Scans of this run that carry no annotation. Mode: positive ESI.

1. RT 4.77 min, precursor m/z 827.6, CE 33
strong (>30%): 795.5 796.5
medium (5-30%): 794.6
weak (<5%): 541.4

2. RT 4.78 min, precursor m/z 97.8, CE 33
strong (>30%): 97.9
weak (<5%): 54.8 68.8

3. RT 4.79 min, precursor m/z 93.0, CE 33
strong (>30%): 93.0
weak (<5%): 61.0 75.0

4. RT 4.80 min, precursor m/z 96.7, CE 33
strong (>30%): 95.8 96.9

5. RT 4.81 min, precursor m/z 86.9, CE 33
strong (>30%): 86.8
weak (<5%): 57.0 68.0 68.9 69.9

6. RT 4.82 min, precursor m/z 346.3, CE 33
strong (>30%): 212.9 275.2 293.1 311.1
medium (5-30%): 195.0
weak (<5%): 173.0 235.2

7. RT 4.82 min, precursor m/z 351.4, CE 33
strong (>30%): 235.2 281.2 333.2
medium (5-30%): 253.3 282.4 315.5 334.3
weak (<5%): 236.2

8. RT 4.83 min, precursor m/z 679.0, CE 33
strong (>30%): 351.3 661.6
medium (5-30%): 235.1 269.2 315.3 333.5 350.2 367.3 385.3 386.5 453.5 459.5 463.2 476.7 481.5 499.2 514.6 515.6 516.5 517.6 545.5 563.5 634.8 642.8 643.5 647.6 659.5 660.2

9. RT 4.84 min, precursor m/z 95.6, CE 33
strong (>30%): 95.8
weak (<5%): 66.9

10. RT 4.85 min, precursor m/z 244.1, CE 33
strong (>30%): 226.2

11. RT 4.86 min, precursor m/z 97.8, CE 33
strong (>30%): 98.0
weak (<5%): 54.9 68.9 70.0 79.1 95.0

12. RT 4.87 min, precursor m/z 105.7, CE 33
strong (>30%): 105.9
weak (<5%): 60.0 86.9 88.0 89.0

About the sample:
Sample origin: Nicotiana tabacum
Method: LC-MS positive ion mode, Thermo LTQ
Strain: White Burley
Material: leaf
Title: M-CMV infected Nicotiana tabacum
Accession: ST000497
